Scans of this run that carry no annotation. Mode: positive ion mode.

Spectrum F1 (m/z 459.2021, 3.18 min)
mz: 141.0210 I: 70 | mz: 142.9423 I: 70 | mz: 240.1124 I: 107 | mz: 241.1193 I: 78 | mz: 247.2026 I: 64 | mz: 265.1560 I: 99 | mz: 283.1288 I: 72 | mz: 283.1722 I: 1000 | mz: 284.1771 I: 64 | mz: 285.1675 I: 87 | mz: 355.0312 I: 70 | mz: 410.7556 I: 64 | mz: 418.0972 I: 66 | mz: 459.2025 I: 169

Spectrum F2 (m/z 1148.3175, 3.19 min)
mz: 657.2289 I: 733 | mz: 734.7388 I: 591 | mz: 853.4849 I: 541 | mz: 925.9490 I: 800 | mz: 1018.0018 I: 1000 | mz: 1033.3485 I: 941 | mz: 1066.5023 I: 500 | mz: 1093.9624 I: 841 | mz: 1115.3602 I: 591 | mz: 1118.7672 I: 883 | mz: 1144.7396 I: 533 | mz: 1145.0720 I: 683 | mz: 1145.1993 I: 533 | mz: 1146.1628 I: 666

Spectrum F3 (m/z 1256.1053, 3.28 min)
mz: 284.1228 I: 714 | mz: 731.1409 I: 536 | mz: 1160.8246 I: 551 | mz: 1184.2942 I: 668 | mz: 1230.2430 I: 536 | mz: 1233.9371 I: 760 | mz: 1239.6398 I: 745 | mz: 1250.7063 I: 546 | mz: 1251.6052 I: 760 | mz: 1252.0358 I: 796 | mz: 1252.2607 I: 1000 | mz: 1252.5205 I: 612 | mz: 1253.1384 I: 699 | mz: 1253.9833 I: 745

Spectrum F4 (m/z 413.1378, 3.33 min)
mz: 142.9138 I: 76 | mz: 142.9371 I: 1000 | mz: 144.9367 I: 126 | mz: 145.0933 I: 67 | mz: 160.9428 I: 107 | mz: 195.0975 I: 88 | mz: 201.1660 I: 86 | mz: 250.1452 I: 80 | mz: 281.0100 I: 97 | mz: 332.8572 I: 88 | mz: 339.2712 I: 59 | mz: 355.0167 I: 48 | mz: 393.2071 I: 53 | mz: 411.2996 I: 51

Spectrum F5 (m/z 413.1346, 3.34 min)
mz: 142.9083 I: 42 | mz: 142.9390 I: 1000 | mz: 144.9369 I: 63 | mz: 176.1500 I: 49 | mz: 229.0903 I: 91 | mz: 254.2040 I: 63 | mz: 292.9258 I: 74 | mz: 331.2117 I: 61 | mz: 339.2680 I: 44 | mz: 340.2796 I: 76 | mz: 354.0368 I: 44 | mz: 368.1652 I: 70 | mz: 390.8909 I: 70 | mz: 391.0227 I: 108

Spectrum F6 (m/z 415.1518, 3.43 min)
mz: 138.9051 I: 52 | mz: 142.9389 I: 1000 | mz: 190.1279 I: 52 | mz: 201.1665 I: 62 | mz: 220.8750 I: 66 | mz: 241.0771 I: 86 | mz: 256.2158 I: 59 | mz: 286.1841 I: 64 | mz: 300.2005 I: 69 | mz: 314.9631 I: 68 | mz: 354.1664 I: 57 | mz: 375.1261 I: 69 | mz: 410.1909 I: 56 | mz: 415.1557 I: 154

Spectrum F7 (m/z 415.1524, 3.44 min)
mz: 142.9388 I: 1000 | mz: 144.9346 I: 88 | mz: 179.0519 I: 96 | mz: 202.1627 I: 115 | mz: 256.2159 I: 96 | mz: 273.1786 I: 91 | mz: 280.9198 I: 75 | mz: 306.2050 I: 88 | mz: 308.1752 I: 165 | mz: 339.2539 I: 85 | mz: 358.1551 I: 69 | mz: 377.1614 I: 93 | mz: 379.6830 I: 99 | mz: 413.2727 I: 77

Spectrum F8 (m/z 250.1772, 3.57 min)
mz: 80.9501 I: 90 | mz: 149.0175 I: 85 | mz: 168.1928 I: 70 | mz: 184.9447 I: 102 | mz: 191.0667 I: 78 | mz: 219.9845 I: 85 | mz: 250.1754 I: 1000

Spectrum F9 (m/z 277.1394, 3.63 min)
mz: 82.9465 I: 79 | mz: 193.9756 I: 54 | mz: 215.1581 I: 66 | mz: 277.1417 I: 1000

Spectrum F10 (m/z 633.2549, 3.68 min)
mz: 190.0911 I: 45 | mz: 199.1201 I: 50 | mz: 205.0968 I: 39 | mz: 225.0945 I: 47 | mz: 253.0897 I: 34 | mz: 255.1147 I: 87 | mz: 299.1374 I: 640 | mz: 300.1404 I: 143 | mz: 301.1316 I: 33 | mz: 427.1562 I: 102 | mz: 429.1669 I: 189 | mz: 482.1789 I: 45 | mz: 631.2424 I: 42 | mz: 633.2571 I: 1000

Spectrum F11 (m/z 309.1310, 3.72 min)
mz: 82.9440 I: 23 | mz: 143.0389 I: 57 | mz: 194.1199 I: 53 | mz: 201.0773 I: 37 | mz: 223.1006 I: 53 | mz: 226.9204 I: 49 | mz: 235.0369 I: 53 | mz: 244.9172 I: 37 | mz: 254.8696 I: 80 | mz: 307.1871 I: 177 | mz: 309.1306 I: 1000

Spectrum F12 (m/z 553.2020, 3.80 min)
mz: 80.9452 I: 98 | mz: 262.9542 I: 115 | mz: 263.0234 I: 128 | mz: 335.1073 I: 159 | mz: 377.1750 I: 409 | mz: 381.2868 I: 81 | mz: 394.9269 I: 115 | mz: 394.9959 I: 105 | mz: 414.1440 I: 118 | mz: 421.1962 I: 139 | mz: 448.7890 I: 108 | mz: 475.2297 I: 88 | mz: 477.7305 I: 98 | mz: 553.1978 I: 1000

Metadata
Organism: Homo sapiens
MS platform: maXis
Study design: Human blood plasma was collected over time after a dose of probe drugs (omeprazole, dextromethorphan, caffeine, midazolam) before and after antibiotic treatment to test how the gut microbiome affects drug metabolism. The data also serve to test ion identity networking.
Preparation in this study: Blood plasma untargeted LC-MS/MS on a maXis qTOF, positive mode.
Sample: material: blood plasma; method: LC-MS/MS positive mode maXis; time: 005 min after dosing; treatment: probe drugs (omeprazole, dextromethorphan, caffeine, midazolam); clinical group: after antibiotics
Study: INN - Drug Metabolism Blood
Accession: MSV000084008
